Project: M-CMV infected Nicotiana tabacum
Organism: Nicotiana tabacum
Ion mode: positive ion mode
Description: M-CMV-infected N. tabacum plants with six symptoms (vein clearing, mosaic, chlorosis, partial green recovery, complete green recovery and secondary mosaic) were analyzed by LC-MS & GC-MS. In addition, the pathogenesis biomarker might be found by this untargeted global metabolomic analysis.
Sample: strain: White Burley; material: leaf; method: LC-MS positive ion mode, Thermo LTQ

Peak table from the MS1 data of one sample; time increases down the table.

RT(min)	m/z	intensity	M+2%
5.77	624.6	1.3e4	-
5.77	690.9	1.2e4	-
5.78	796.5	7.0e4	-
5.78	749.8	3.6e4	-
5.78	905.3	3.5e4	-
5.78	773.8	2.2e4	-
5.78	842.2	2.0e4	-
5.78	822.0	1.9e4	-
5.78	877.7	1.9e4	-
5.78	415.4	1.7e4	-
5.78	965.4	1.6e4	-
5.78	614.0	5.5e4	-
5.78	677.9	3.8e4	-
5.78	795.8	3.3e4	-
5.78	200.7	2.8e4	-
5.78	862.8	2.6e4	-
5.78	774.7	2.5e4	-
5.78	996.4	2.1e4	-
5.78	819.5	2.1e4	-
5.78	997.9	2.1e4	-
5.78	875.8	2.0e4	-
5.78	744.3	1.8e4	-
5.78	760.7	1.8e4	-
5.78	133.1	1.4e4	-
5.78	995.3	1.2e4	-
5.79	400.2	2.0e4	-
5.79	979.9	1.6e4	-
5.79	708.9	1.6e4	-
5.79	930.0	1.6e4	-
5.79	858.6	1.5e4	-
5.79	921.9	1.5e4	-
5.79	864.2	1.2e4	-
5.80	287.2	1.9e4	-
5.80	973.8	1.9e4	-
5.80	411.5	1.8e4	-
5.80	384.3	1.2e4	-
5.81	765.9	3.0e4	-
5.81	913.9	2.4e4	-
5.81	823.0	2.3e4	-
5.81	609.5	2.0e4	-
5.81	123.0	1.8e4	-
5.81	278.6	1.8e4	-
5.81	945.9	1.5e4	-
5.81	585.5	1.2e4	-
5.81	774.4	3.5e4	-
5.81	977.9	3.4e4	-
5.81	836.8	2.1e4	-
5.81	794.7	2.1e4	-
5.81	915.3	1.7e4	-
5.81	584.6	1.5e4	-
5.81	824.8	1.3e4	-
5.81	628.7	1.3e4	-
5.81	742.0	1.3e4	-
5.82	374.3	6.1e4	12
5.82	379.4	5.0e4	-
5.82	524.6	3.6e4	-
5.82	855.0	1.7e4	-
5.82	324.4	1.5e4	-
5.83	846.5	5.3e4	-
5.83	547.4	1.8e4	-
5.83	939.9	1.3e4	-
5.84	778.0	4.8e4	-
5.84	880.7	4.1e4	-
5.84	898.0	1.2e4	-
5.84	983.4	1.2e4	-
5.85	408.2	5.7e4	-
5.85	904.3	3.3e4	-
5.85	742.5	2.3e4	-
5.85	349.5	1.5e4	-
5.85	791.5	1.4e4	-
5.86	771.7	6.6e4	-
5.86	228.3	6.6e4	-
5.86	360.2	4.3e4	-
5.86	764.9	2.9e4	-
5.86	244.2	2.4e4	-
5.86	385.4	2.0e4	-
5.86	229.3	2.0e4	-
5.86	923.8	1.9e4	-
5.86	364.4	1.2e4	-
5.86	320.3	1.2e4	-
5.87	440.2	7.0e4	15
5.87	714.5	5.8e4	22
5.87	813.8	5.1e4	-
5.87	872.6	5.0e4	-
5.87	821.8	1.9e4	-
5.87	826.7	1.7e4	-
5.87	445.5	1.5e4	-
5.87	737.0	1.4e4	-
5.87	889.5	1.3e4	-
5.87	157.1	1.3e4	-
5.87	941.6	3.0e4	-
5.87	737.7	1.5e4	-
5.87	966.5	1.2e4	-
5.88	740.6	5.3e4	-
5.88	854.0	3.0e4	-
5.88	361.4	2.3e4	-
5.88	983.8	1.2e4	-
5.89	951.9	5.6e4	28
5.89	785.8	3.2e4	-
5.89	816.4	2.0e4	-
5.89	322.5	1.6e4	-
5.89	929.7	1.6e4	-
5.89	961.7	1.5e4	-
5.89	226.3	1.3e4	-
5.89	800.6	1.3e4	-
5.89	786.7	7.1e4	-
5.89	102.1	6.4e4	-
5.89	905.9	4.4e4	-
5.89	159.0	4.2e4	-
5.89	641.7	4.2e4	-
5.89	160.3	2.7e4	-
5.89	643.0	2.5e4	-
5.89	854.5	2.4e4	-
5.89	300.3	2.2e4	-
5.89	911.6	1.9e4	-
5.89	116.0	1.6e4	-
5.89	969.3	1.3e4	-
5.89	843.8	1.1e4	-
5.89	835.9	1.1e4	-
5.90	227.0	4.1e4	-
5.90	430.8	3.4e4	-
5.90	295.0	3.0e4	-
5.90	874.7	2.9e4	-
5.90	303.6	2.5e4	-
5.90	876.7	2.4e4	-
5.90	919.0	2.2e4	-
5.90	667.9	2.2e4	-
5.90	861.8	2.0e4	-
5.90	815.9	1.8e4	-
5.90	997.1	1.6e4	-
5.90	207.3	1.6e4	-
5.90	762.8	1.5e4	-
5.90	870.9	1.5e4	-
5.90	951.3	1.4e4	-
5.90	947.4	1.4e4	-
5.90	898.7	1.3e4	-
5.90	118.3	1.3e4	-
5.90	949.6	1.3e4	-
5.90	945.1	1.2e4	-
5.90	432.5	1.2e4	-
5.90	890.8	1.1e4	-
5.91	429.5	2.1e4	-
5.91	431.5	2.1e4	-
5.91	610.3	1.9e4	-
5.91	636.6	1.9e4	-
5.91	826.2	1.8e4	-
5.91	863.9	1.5e4	-
5.91	896.1	1.4e4	-
5.91	684.4	1.4e4	-
5.91	337.4	1.2e4	-
5.91	195.1	1.2e4	-
5.91	995.5	1.1e4	-
5.92	879.6	5.8e4	-
5.92	892.7	1.6e4	-
5.92	884.6	1.5e4	-
5.92	768.6	1.5e4	-
5.92	351.3	1.3e4	-
5.92	973.5	1.3e4	-
5.92	114.1	1.1e4	-
5.92	551.5	5.0e4	-
5.92	637.7	4.4e4	-
5.92	906.9	3.2e4	-
5.92	105.0	2.3e4	-
5.92	900.8	2.0e4	-
5.92	848.1	1.8e4	-
5.92	598.7	1.6e4	-
5.92	654.5	1.6e4	-
5.92	838.8	1.5e4	-
5.92	967.6	1.5e4	-
5.93	811.7	5.8e4	-
5.93	599.5	5.8e4	-
5.93	639.4	3.2e4	-
5.93	552.5	2.9e4	-
5.93	882.1	2.8e4	-
5.93	621.5	2.7e4	-
5.93	643.7	2.6e4	-
5.93	722.7	2.4e4	-
5.93	653.6	1.9e4	-
5.93	239.3	1.9e4	-
5.93	179.4	1.3e4	-
5.93	704.6	1.2e4	-
5.93	916.7	1.2e4	-
5.93	989.8	1.2e4	-
5.93	832.5	1.2e4	-
5.93	842.8	1.1e4	-
5.93	998.8	1.1e4	-
5.94	975.6	2.9e4	-
5.94	902.8	2.0e4	-
5.94	860.7	1.8e4	-
5.94	104.1	1.8e4	-
5.94	118.1	1.4e4	-
5.94	913.5	1.3e4	-
5.94	297.1	1.3e4	-
5.94	981.1	1.2e4	-
5.94	897.5	1.2e4	-
5.94	709.6	1.2e4	-
5.95	927.8	1.8e4	-
5.95	865.7	1.4e4	-
5.95	694.6	1.2e4	-
5.95	455.6	4.8e4	-
5.95	782.0	2.8e4	-
5.95	877.9	2.8e4	-
5.95	823.6	2.7e4	-
5.95	763.9	2.0e4	-
5.95	899.9	1.6e4	-
5.95	312.3	1.4e4	-
5.95	750.6	1.4e4	-
5.95	789.7	1.4e4	-
5.95	645.7	1.2e4	-
5.95	690.6	1.2e4	-
5.96	808.8	6.6e4	-
5.96	903.9	6.6e4	-
5.96	767.2	4.7e4	-
5.96	766.3	4.4e4	-
5.96	851.8	3.4e4	-
5.96	932.6	3.1e4	-
5.96	901.8	3.1e4	-
5.96	826.6	2.9e4	-
5.96	822.6	2.8e4	-
5.96	744.6	2.6e4	-
5.96	957.8	2.3e4	-
5.96	825.5	2.3e4	-
5.96	659.6	2.3e4	-
5.96	970.6	2.3e4	-
5.96	557.3	2.2e4	-
5.96	930.2	2.1e4	-
5.96	963.7	2.0e4	-
5.96	628.3	1.9e4	-
5.96	374.3	1.8e4	-
5.96	893.6	1.8e4	-
5.96	968.6	1.7e4	-
5.96	698.7	1.5e4	-
5.96	856.9	1.5e4	-
5.96	193.0	1.4e4	-
5.96	707.9	1.3e4	-
5.96	829.0	1.3e4	-
5.97	122.8	3.5e4	-
5.97	369.3	3.0e4	-
5.97	791.0	2.9e4	-
5.97	853.8	2.8e4	-
5.97	764.7	2.5e4	-
5.97	961.9	1.9e4	-
5.97	995.9	1.8e4	-
5.97	834.7	1.7e4	-
5.97	601.5	1.6e4	-
5.97	891.9	1.6e4	-
5.97	567.4	1.5e4	-
5.97	975.1	1.5e4	-
5.97	969.1	1.5e4	-
5.97	915.8	1.4e4	-
5.97	866.9	1.3e4	-
5.97	623.6	1.3e4	-
5.97	864.7	1.3e4	-
5.97	868.0	1.3e4	-
5.97	717.2	1.2e4	-
5.97	316.3	1.2e4	-
5.98	946.3	5.6e4	-
5.98	948.5	2.9e4	-
5.98	962.8	2.0e4	-
5.98	956.8	1.9e4	-
5.98	580.4	1.9e4	-
5.98	869.8	1.8e4	-
5.98	579.6	1.5e4	-
5.98	918.6	1.3e4	-
5.98	548.5	1.3e4	-
5.98	955.6	1.2e4	-
5.98	754.7	1.1e4	-
5.98	703.5	1.7e4	-
5.98	895.3	1.7e4	-
5.99	295.3	2.1e4	-
5.99	924.8	1.7e4	-
5.99	241.4	1.2e4	-
6.00	791.8	6.6e4	-
6.00	407.6	3.9e4	-
6.00	408.1	2.1e4	-
6.00	344.3	1.2e4	-
6.00	699.6	4.6e4	-
6.00	234.2	1.7e4	-
6.00	843.4	1.6e4	-
6.00	327.3	1.2e4	-
6.01	769.8	5.1e4	-
6.01	642.1	3.3e4	-
6.01	690.1	3.0e4	-
6.01	647.8	2.1e4	-
6.01	865.9	1.7e4	-
6.01	371.4	1.6e4	-
6.01	865.2	1.4e4	-
6.01	997.7	1.3e4	-
6.01	492.0	1.2e4	-
6.01	693.7	1.2e4	-
6.02	933.8	6.2e4	-
6.02	780.3	2.8e4	-
6.02	751.8	1.9e4	-
6.02	922.8	1.2e4	-
6.02	836.3	1.2e4	-
6.02	341.6	5.0e4	-
6.02	659.1	4.1e4	-
6.02	735.6	4.1e4	-
6.02	879.1	2.9e4	-
6.02	753.1	2.5e4	-
6.02	105.4	2.3e4	-
6.02	754.4	2.3e4	-
6.02	844.4	2.3e4	-
6.02	752.2	2.2e4	-
6.02	454.3	2.0e4	-
6.02	819.5	1.7e4	-
6.02	759.6	1.6e4	-
6.02	213.2	1.1e4	-
6.03	733.3	6.0e4	-
6.03	397.4	5.4e4	-
6.03	714.4	4.9e4	-
6.03	731.1	3.5e4	-
6.03	875.9	2.9e4	-
6.03	755.4	2.2e4	-
6.03	461.4	1.4e4	-
6.03	446.4	1.1e4	-
6.04	443.5	3.0e4	-
6.04	812.3	1.6e4	-
6.04	538.3	1.4e4	-
6.04	591.6	1.2e4	-
6.05	789.9	2.2e4	-
6.05	883.0	1.6e4	-
6.05	655.8	1.6e4	-
6.05	837.6	1.5e4	-
6.05	979.7	1.4e4	-
6.05	598.7	1.2e4	-
6.05	658.4	3.1e4	-
6.05	399.5	3.0e4	-
6.05	790.7	2.6e4	-
6.05	202.1	2.4e4	-
6.05	602.7	2.4e4	-
6.05	169.1	1.8e4	-
6.05	122.9	1.7e4	-
6.05	558.6	1.2e4	-
6.05	938.4	1.1e4	-
6.06	201.0	3.1e4	-
6.06	976.6	2.4e4	-
6.06	900.8	2.1e4	-
6.06	783.5	2.1e4	-
6.06	684.3	1.7e4	-
6.06	765.2	1.7e4	-
6.06	639.5	1.6e4	-
6.06	839.9	1.3e4	-
6.06	585.6	1.3e4	-
6.06	912.9	1.2e4	-
6.07	850.7	5.2e4	-
6.07	981.2	3.3e4	-
6.07	849.7	3.1e4	-
6.07	359.5	2.7e4	-
6.07	817.8	2.7e4	-
6.07	954.8	2.1e4	-
6.07	816.9	2.0e4	-
6.07	784.2	2.0e4	-
6.07	923.7	1.9e4	-
6.07	789.3	1.8e4	-
6.07	897.8	1.6e4	-
6.07	831.8	1.5e4	-
6.07	947.7	1.5e4	-
6.07	978.8	1.4e4	-
6.07	896.8	1.3e4	-
6.07	695.6	1.2e4	-
6.07	336.3	5.8e4	-
6.07	210.2	5.1e4	23
6.07	905.9	5.0e4	-
6.07	358.6	4.9e4	-
6.07	852.7	4.7e4	-
6.07	353.4	3.6e4	-
6.07	857.9	2.9e4	-
6.07	969.9	2.6e4	-
6.07	823.7	2.3e4	-
6.07	990.9	2.2e4	-
6.07	835.8	2.0e4	-
6.07	868.9	2.0e4	-
6.07	883.6	1.9e4	-
6.07	925.7	1.9e4	-
6.07	950.5	1.9e4	-
6.07	614.2	1.9e4	-
6.07	641.7	1.8e4	-
6.07	821.5	1.8e4	-
6.07	617.8	1.7e4	-
6.07	223.4	1.7e4	-
6.07	938.1	1.6e4	-
6.07	977.2	1.5e4	-
6.07	197.1	1.5e4	-
6.07	206.1	1.4e4	-
6.07	816.0	1.4e4	-
6.07	758.4	1.3e4	-
6.07	685.8	1.3e4	-
6.07	986.8	1.2e4	-
6.07	221.1	1.2e4	-
6.08	885.7	6.7e4	-
6.08	705.8	6.7e4	-
6.08	881.2	5.0e4	-
6.08	593.6	4.7e4	-
6.08	918.7	3.9e4	-
6.08	951.7	3.8e4	-
6.08	793.7	3.6e4	-
6.08	209.1	3.6e4	-
6.08	208.1	3.4e4	-
6.08	856.0	3.3e4	-
